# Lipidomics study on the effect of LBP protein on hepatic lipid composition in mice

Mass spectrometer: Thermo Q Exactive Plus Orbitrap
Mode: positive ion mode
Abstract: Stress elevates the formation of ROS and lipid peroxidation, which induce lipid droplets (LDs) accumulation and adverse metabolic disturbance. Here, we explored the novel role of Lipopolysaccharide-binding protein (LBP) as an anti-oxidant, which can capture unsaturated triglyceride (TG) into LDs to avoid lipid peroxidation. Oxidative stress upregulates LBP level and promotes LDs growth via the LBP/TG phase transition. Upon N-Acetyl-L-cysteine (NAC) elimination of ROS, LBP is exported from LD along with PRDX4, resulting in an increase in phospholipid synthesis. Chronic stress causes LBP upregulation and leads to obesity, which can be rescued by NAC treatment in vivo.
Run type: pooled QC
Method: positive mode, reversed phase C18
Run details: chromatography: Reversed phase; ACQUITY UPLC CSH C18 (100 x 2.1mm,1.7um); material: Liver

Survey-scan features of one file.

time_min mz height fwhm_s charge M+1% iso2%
13.73 1067.7066 4.0e5 5 1 69 -
13.73 892.6782 3.8e5 6 1 52 -
13.75 834.6823 9.6e5 7 - - -
13.75 1368.3883 9.0e5 5 1 126 -
13.75 799.6428 5.0e5 14 1 64 -
13.77 749.7526 7.2e6 7 1 59 13
13.77 686.5882 4.1e6 7 1 46 17
13.77 666.6069 3.8e6 7 1 48 13
13.77 692.6696 3.8e6 7 - - -
13.77 738.6019 1.6e6 7 1 46 -
13.77 706.6848 1.1e6 7 - - -
13.77 707.6813 9.5e5 7 1 39 -
13.77 732.5845 6.9e5 7 1 41 -
13.77 728.5716 4.2e5 8 - - -
13.80 735.7371 7.9e6 7 1 53 14
13.80 1296.2555 3.5e6 4 1 91 45
13.80 693.6901 2.0e6 7 1 57 -
13.80 721.7212 1.8e6 7 1 48 -
13.80 612.6108 8.8e5 7 1 45 -
13.82 1292.2219 7.4e6 7 1 93 43
13.82 654.6423 2.0e6 7 1 42 17
13.82 770.6322 1.3e6 7 1 60 -
13.82 852.6518 7.4e5 8 1 57 -
13.82 775.5907 6.0e5 8 - - -
13.82 264.2696 5.1e5 10 - - -
13.82 676.6234 4.9e5 9 - - -
13.84 522.5624 6.1e5 9 - - -
13.84 798.6647 4.7e5 5 - - -
13.84 702.5540 4.5e5 11 - - -
13.86 660.5725 3.7e6 8 1 43 19
13.86 1244.2243 3.0e6 5 1 89 44
13.86 666.6540 2.8e6 7 1 23 -
13.86 712.5865 1.8e6 7 1 40 -
13.86 667.6746 1.5e6 7 1 52 -
13.86 586.5939 1.1e6 7 1 32 -
13.86 695.7047 9.1e5 8 1 61 -
13.86 706.5670 5.7e5 5 - - -
13.86 680.6691 5.5e5 7 - - -
13.86 722.5397 5.3e5 7 - - -
13.86 744.5198 4.7e5 5 - - -
13.86 696.6313 4.6e5 9 1 59 -
13.88 829.7191 7.0e6 7 1 53 18
13.88 723.7374 5.2e6 7 1 53 13
13.88 709.7213 4.7e6 8 1 53 14
13.88 851.6994 1.1e6 7 1 68 -
13.88 682.6003 1.0e6 5 - - -
13.88 681.6666 5.0e5 7 - - -
13.91 934.2772 5.1e6 6 1 72 54
13.91 933.2734 4.9e6 6 - - -
13.91 794.6906 3.2e6 6 1 53 -
13.91 226.5620 1.8e6 5 - - -
13.91 226.8121 1.6e6 5 2 46 -
13.91 227.0616 1.5e6 5 2 25 -
13.91 948.2890 1.4e6 6 1 81 54
13.91 226.5692 1.1e6 5 - - -
13.91 226.8193 1.0e6 5 2 40 -
13.91 1456.2909 1.0e6 5 1 117 -
13.91 227.0688 8.8e5 5 - - -
13.93 817.7187 3.7e6 6 1 45 16
13.93 947.2897 1.2e6 6 - - -
13.93 850.6566 7.4e5 6 1 33 -
13.93 839.7028 6.8e5 6 1 66 -
13.93 902.6713 4.2e5 6 - - -
13.95 301.5483 4.6e5 17 - - -
13.99 648.6323 1.1e7 8 - - -
13.99 626.5937 4.5e6 7 1 47 10
13.99 631.6248 2.0e6 8 - - -
13.99 686.5879 8.1e5 7 - - -
13.99 749.7536 5.3e5 5 1 58 -
13.99 226.9524 5.1e5 25 - - -
13.99 713.6987 4.5e5 5 - - -
13.99 727.7144 4.3e5 5 - - -
14.01 661.5411 1.4e6 5 1 43 -
14.01 288.9232 6.8e5 9 - - -
14.01 1190.3791 5.5e5 5 1 80 -
14.01 1188.3778 4.4e5 5 - - -
14.04 682.6013 9.3e6 6 1 46 14
14.04 687.5568 6.1e6 5 1 45 -
14.04 713.5729 4.3e6 8 1 47 -
14.04 773.6298 4.1e6 9 1 52 -
14.04 656.5858 2.6e6 7 1 42 -
14.04 648.5770 1.1e6 7 1 38 -
14.04 736.6478 9.1e5 5 1 45 -
14.04 729.5463 6.3e5 4 - - -
14.04 828.6515 4.6e5 4 - - -
14.04 867.7095 4.2e5 15 - - -
14.04 697.5778 3.7e5 5 - - -
14.06 708.6169 6.2e6 6 1 56 29
14.06 768.6745 4.7e6 8 1 42 18
14.06 739.5873 1.3e6 8 1 32 -
14.06 796.7019 1.1e6 11 - - -
14.06 391.2857 9.9e5 16 - - -
14.06 851.7015 9.5e5 5 1 56 -
14.06 254.2048 9.4e5 6 - - -
14.06 577.5214 4.7e5 10 - - -
14.06 634.5463 4.1e5 6 - - -
14.06 766.6578 4.0e5 11 - - -
14.06 973.6993 3.7e5 29 - - -
14.08 525.4684 1.1e7 6 1 41 9
14.08 227.1804 6.5e6 6 1 17 -
14.08 214.1727 3.5e6 6 1 15 -
14.08 270.2127 2.7e6 8 - - -
14.08 734.6323 1.9e6 8 1 49 -
14.08 200.1522 1.2e6 6 - - -
14.08 384.3355 1.1e6 286 - - -
14.08 268.9462 9.7e5 6 - - -
14.08 355.2855 8.7e5 281 - - -
14.08 215.1805 8.4e5 6 - - -
14.08 266.9981 6.5e5 6 - - -
14.08 804.6821 5.9e5 6 - - -
14.08 643.5294 5.8e5 4 - - -
14.08 911.7330 5.7e5 11 - - -
14.08 685.5769 5.1e5 6 - - -
14.08 936.7686 5.0e5 8 - - -
14.08 383.3183 4.8e5 12 - - -
14.08 787.6698 4.7e5 11 - - -
14.08 783.5762 4.2e5 11 - - -
14.08 365.1066 4.1e5 13 - - -
14.08 502.4121 4.0e5 116 - - -
14.08 619.5303 3.9e5 9 - - -
14.08 617.5141 3.8e5 9 - - -
14.10 794.6908 3.5e6 11 1 46 -
14.10 524.4607 3.0e6 11 - - -
14.10 1071.9119 2.0e6 5 1 71 43
14.10 659.5616 1.9e6 6 1 52 -
14.10 241.1964 1.6e6 6 - - -
14.10 523.4528 1.5e6 6 - - -
14.10 267.2127 1.4e6 6 - - -
14.10 279.2328 1.3e6 339 - - -
14.10 569.4580 1.1e6 6 1 58 -
14.10 942.7269 1.0e6 8 - - -
14.10 760.6479 9.0e5 11 - - -
14.10 930.7269 8.5e5 5 - - -
14.10 551.4833 8.5e5 6 - - -
14.10 968.7438 8.3e5 12 1 65 -
14.10 547.4502 7.0e5 5 - - -
14.10 286.2387 6.9e5 278 - - -
14.10 862.7496 5.9e5 12 - - -
14.10 313.2383 5.7e5 133 - - -
14.10 680.4829 5.0e5 12 - - -
14.10 760.2241 4.0e5 21 - - -
14.10 330.2651 3.9e5 17 - - -
14.10 211.1489 3.9e5 6 - - -
14.12 793.6890 2.0e6 8 - - -
14.12 274.2751 9.8e5 11 - - -
14.12 941.7218 7.9e5 9 - - -
14.12 765.6037 6.9e5 9 - - -
14.12 235.2067 5.6e5 12 - - -
14.12 878.7464 5.2e5 12 - - -
14.12 541.4637 4.8e5 9 - - -
14.12 857.7602 4.7e5 11 - - -
14.12 788.6764 3.9e5 11 - - -
14.14 672.6296 4.7e6 7 1 60 -
14.14 799.6452 1.9e6 15 1 57 22
14.14 705.5821 8.7e5 5 - - -
14.14 694.6017 6.7e5 4 - - -
14.14 700.6269 6.3e5 5 - - -
14.14 740.5256 4.9e5 9 - - -
14.14 815.6164 3.9e5 11 - - -
14.16 650.6478 5.3e6 7 1 51 11
14.19 746.6326 1.5e6 7 1 51 -
14.19 751.5892 9.8e5 6 - - -
14.19 822.7202 3.8e5 7 - - -
14.21 636.6321 9.0e6 5 1 47 10
14.21 658.6141 7.3e6 7 1 44 10
14.21 618.6215 3.8e6 5 1 44 -
14.21 723.7366 6.7e5 7 - - -
14.21 961.7502 6.2e5 10 1 57 -
14.21 737.7516 6.2e5 5 - - -
14.23 624.6320 9.8e6 5 1 44 9
14.23 819.6289 6.9e6 7 1 58 18
14.23 835.6035 5.1e6 7 1 57 23
14.23 646.6142 4.4e6 7 1 46 -
14.23 817.6139 2.6e6 10 1 68 -
14.23 904.7630 1.0e6 19 - - -
14.23 797.6474 9.1e5 7 1 51 -
14.23 203.6653 7.3e5 7 - - -
14.23 841.6895 5.0e5 8 1 65 -
14.23 796.6386 4.6e5 7 - - -
14.23 613.5736 4.5e5 5 - - -
14.23 203.9161 4.4e5 5 - - -
14.23 834.5929 4.4e5 11 - - -
14.23 203.6714 4.3e5 5 - - -
14.23 887.6184 4.3e5 7 1 57 -
14.23 772.6490 4.3e5 5 - - -
14.23 614.5768 3.9e5 7 - - -
14.25 840.6883 4.6e5 8 - - -
14.28 784.6485 2.0e6 7 1 54 25
14.28 662.6481 1.6e6 7 1 49 -
14.28 789.6047 1.2e6 8 1 59 23
14.28 758.6326 1.2e6 8 1 48 -
14.28 763.5886 7.4e5 8 - - -
14.28 644.6374 6.8e5 7 1 44 -
14.30 684.6303 1.7e6 7 1 47 -
14.30 944.7435 1.0e6 7 - - -
14.30 1442.4065 5.6e5 5 1 137 -
14.30 862.7529 5.6e5 13 - - -
14.30 868.7120 4.1e5 12 - - -
14.32 690.6403 2.1e6 7 1 45 -
14.35 668.6583 3.6e6 7 1 44 11
14.35 909.7196 8.2e5 27 1 57 -
14.37 1294.2379 3.1e6 5 1 91 48
14.37 674.5881 2.1e6 7 1 52 18
14.37 650.6483 8.2e5 8 1 42 -
14.37 726.6019 8.2e5 7 - - -
14.37 905.7664 6.1e5 19 - - -
14.37 600.6112 4.1e5 7 - - -
14.37 935.7349 3.8e5 23 1 35 -
14.39 536.5789 1.0e7 7 1 41 8
14.39 723.7372 4.5e6 7 1 50 13
14.39 737.7527 4.3e6 7 1 53 14
14.39 680.6700 2.1e6 7 1 25 -
14.39 637.6983 1.7e6 7 1 46 -
14.39 623.6845 1.4e6 7 1 54 -
14.39 846.6976 1.4e6 7 1 61 45
14.39 694.6858 1.2e6 5 1 53 21
14.39 709.7218 8.4e5 7 1 47 -
14.39 826.7167 6.2e5 5 1 62 -
14.39 681.6911 5.7e5 5 - - -
14.39 930.7775 4.4e5 22 1 70 -
14.39 494.5318 3.8e5 5 - - -
14.41 810.6655 4.1e5 22 - - -
14.43 576.5739 2.2e6 7 1 43 -
14.43 696.6172 1.3e6 7 1 49 15
14.43 701.5727 6.7e5 7 1 42 -
14.46 722.6332 2.8e6 7 1 51 20
14.46 872.7134 9.7e5 8 1 54 -
14.46 750.6646 7.9e5 7 1 48 -
14.48 727.5883 1.9e6 7 1 49 12
14.48 482.9561 6.4e5 6 2 67 -
14.48 922.7287 5.4e5 6 1 68 -
14.48 605.5514 4.0e5 6 - - -
14.50 647.5620 1.1e7 7 1 42 10
14.50 944.7446 2.7e6 6 1 58 18
14.50 949.6996 2.5e6 6 1 60 19
14.50 607.5694 1.1e6 8 1 43 -
14.50 972.7712 1.0e6 8 1 45 -
14.50 715.5466 8.5e5 7 1 45 -
14.50 1272.1337 8.3e5 6 - - -
14.50 748.6487 6.6e5 7 1 45 -
14.50 965.6738 6.4e5 6 1 58 -
14.50 753.6041 5.1e5 7 1 60 -
14.53 699.5935 2.7e6 6 1 47 10
14.53 694.6382 1.6e6 6 1 42 -
14.53 642.6068 1.2e6 7 1 51 -
14.53 663.5361 8.8e5 7 1 45 -
14.53 631.5674 7.1e5 7 1 47 -
14.55 843.7368 1.2e6 7 1 57 -
14.57 673.5777 5.3e6 7 1 46 12
14.57 668.6225 1.7e6 7 1 53 -
14.57 689.5514 8.9e5 6 1 39 -
14.60 1008.2977 4.6e6 7 1 93 61
14.60 245.0669 1.5e6 7 - - -
14.60 245.3170 1.5e6 7 - - -
14.60 245.5665 1.4e6 7 2 30 -
14.60 1021.3099 1.1e6 8 - - -
14.60 245.8164 8.5e5 7 - - -
14.60 245.0750 8.3e5 6 - - -
14.60 245.3250 8.1e5 7 - - -
14.60 245.5745 7.6e5 6 - - -
14.60 982.4006 7.2e5 6 - - -
14.60 1263.3981 5.1e5 6 - - -
14.60 966.2579 4.6e5 6 1 79 -
14.62 1007.2939 4.4e6 7 - - -
14.62 1022.3091 1.3e6 8 1 92 72
14.62 760.6482 1.3e6 7 1 53 -
14.62 765.6057 9.9e5 7 1 59 -
14.62 226.9525 7.2e5 57 - - -
14.62 288.9231 6.8e5 41 - - -
14.62 980.1878 5.8e5 6 - - -
14.62 1262.3968 3.9e5 6 - - -
14.64 538.4768 1.2e6 7 1 50 -
14.64 301.5467 4.6e5 8 - - -
14.67 634.6523 1.4e6 7 1 51 -
14.67 656.6348 5.1e5 5 - - -
14.69 944.7436 2.1e6 7 1 54 -
14.69 949.6990 1.8e6 5 - - -
14.69 786.6644 8.1e5 13 1 59 -
14.69 798.6665 6.9e5 11 1 46 -
14.69 791.6196 5.3e5 13 1 56 -
14.69 803.6204 5.0e5 7 1 51 -
14.71 975.7155 2.6e6 19 1 59 -
14.71 638.6480 2.2e6 6 1 49 10
14.71 660.6301 1.2e6 6 1 42 -
14.71 998.7884 7.0e5 21 - - -
14.71 657.5833 4.3e5 6 - - -
14.71 965.7256 3.7e5 6 1 63 -
14.74 970.7597 3.1e6 19 1 63 -
14.74 608.6374 2.0e6 7 1 42 -
14.74 991.6896 7.0e5 12 1 72 30
14.74 630.6198 6.2e5 7 1 41 -
14.74 830.6675 4.3e5 6 - - -
14.74 819.5934 4.1e5 11 1 51 -
14.76 699.5967 6.7e5 8 1 41 -
14.76 698.6460 6.3e5 7 - - -
14.76 676.6643 6.0e5 7 1 54 -
14.76 996.7754 5.6e5 28 1 88 -
14.76 694.6379 5.1e5 6 - - -
14.76 937.7743 3.8e5 7 - - -
14.78 690.5816 4.5e5 7 - - -
14.81 943.7389 1.4e6 8 - - -
14.81 938.7854 1.1e6 8 - - -
14.81 684.6170 1.0e6 6 1 49 -
14.81 891.7096 9.4e5 11 1 56 -
14.81 886.7563 6.6e5 10 1 65 -
14.81 718.6195 4.0e5 7 - - -
14.83 1322.2689 1.0e7 5 1 87 43
14.83 751.7683 7.5e6 5 1 53 17
14.83 737.7526 7.3e6 5 1 53 12
14.83 895.7388 3.1e6 15 - - -
14.83 710.6328 2.7e6 7 1 55 18
14.83 694.6854 2.7e6 7 1 30 -
14.83 688.6038 2.3e6 7 1 45 -
14.83 740.6171 1.3e6 7 - - -
14.83 723.7368 1.3e6 5 1 61 -
14.83 695.7056 1.2e6 5 1 68 -
14.83 708.7012 8.8e5 7 - - -
14.83 715.5891 8.3e5 8 1 48 19
14.83 910.7568 7.9e5 8 - - -
14.83 919.8181 7.1e5 5 - - -
14.83 912.7716 7.1e5 11 - - -
14.83 709.6980 7.0e5 5 - - -
14.83 915.7060 6.2e5 10 1 62 -
14.83 730.5890 5.3e5 7 - - -
14.83 966.8132 4.9e5 8 - - -
14.83 734.5996 4.9e5 7 - - -
14.83 750.5658 4.6e5 15 1 51 -
14.83 1001.7315 4.4e5 32 - - -
14.83 855.7470 3.8e5 10 1 43 -
14.85 736.6482 4.1e6 7 1 52 26
14.85 764.6788 1.2e6 7 1 60 -
14.85 614.6268 8.0e5 7 - - -
14.85 922.7573 7.2e5 7 1 34 -
14.85 1391.2454 5.5e5 5 - - -
14.85 772.5527 4.8e5 5 - - -
14.87 741.6024 1.4e6 8 1 52 -
14.87 880.7632 4.3e5 18 1 89 -
14.90 1468.2587 4.1e5 7 - - -
14.90 927.7087 3.9e5 12 - - -
14.92 906.7791 4.0e6 10 1 57 23
14.92 911.7338 2.5e6 10 1 53 18
14.92 934.8056 8.2e5 10 - - -
14.92 811.6446 5.1e5 6 - - -
14.92 999.7934 4.0e5 28 - - -
14.94 839.6679 8.2e6 7 - - -
14.94 936.7686 2.9e6 5 1 69 -
14.94 603.4436 2.8e6 7 1 39 -
14.94 896.7462 2.4e6 15 - - -
14.94 941.7236 2.0e6 5 1 59 -
14.94 509.3650 1.6e6 7 1 42 -
14.94 373.2385 1.3e6 5 - - -
14.94 654.6253 1.3e6 5 1 33 -
14.94 659.5072 1.3e6 7 - - -
14.94 932.7935 1.2e6 15 1 62 -
14.94 331.1915 1.1e6 7 - - -
14.94 854.6806 1.1e6 7 - - -
14.94 806.6904 1.1e6 7 1 60 35
14.94 885.5995 9.9e5 5 1 67 -
14.94 796.7027 9.1e5 9 - - -
14.94 826.6721 7.7e5 5 1 68 -
14.94 964.7974 7.0e5 8 - - -
14.94 309.2070 5.7e5 94 - - -
14.94 341.3208 5.5e5 5 - - -
14.94 204.4061 5.0e5 5 - - -
14.94 217.1960 5.0e5 8 - - -
14.94 832.7057 4.7e5 8 1 67 -
14.94 477.4474 3.9e5 5 - - -
14.97 833.5871 8.4e6 7 1 60 24
14.97 855.6868 5.4e6 7 1 57 21
14.97 203.1613 4.2e6 7 2 16 -
14.97 713.5534 3.2e6 7 1 51 -
14.97 645.4907 3.2e6 7 1 43 -
14.97 467.3174 3.2e6 7 - - -
14.97 535.3803 2.9e6 7 1 36 -
14.97 203.4121 2.3e6 7 - - -
14.97 203.1675 2.1e6 7 - - -
14.97 455.3175 2.0e6 7 - - -
14.97 399.2544 1.9e6 7 - - -
14.97 577.4270 1.9e6 7 1 48 -
14.97 441.3015 1.8e6 7 1 30 -
14.97 523.3803 1.7e6 7 - - -
14.97 591.4436 1.6e6 7 1 56 -
14.97 671.5071 1.6e6 7 1 44 -
14.97 882.7355 1.4e6 7 1 53 -
14.97 868.7201 1.4e6 7 - - -
14.97 1613.2432 1.4e6 5 1 53 -
14.97 869.7224 1.3e6 16 - - -
14.97 237.1130 1.2e6 7 - - -
14.97 203.4182 1.2e6 7 - - -
14.97 204.4000 1.1e6 7 - - -
14.97 327.3057 9.8e5 5 - - -
14.97 507.3489 8.7e5 5 - - -
14.97 301.5460 8.7e5 5 - - -
14.97 699.5366 8.5e5 5 - - -
14.97 793.6348 8.5e5 27 - - -
14.97 387.2543 8.5e5 5 1 35 -
14.97 853.6846 7.9e5 8 - - -
14.97 319.1915 7.4e5 5 - - -
14.97 259.2431 7.4e5 5 - - -
14.97 575.4116 6.9e5 5 1 42 -
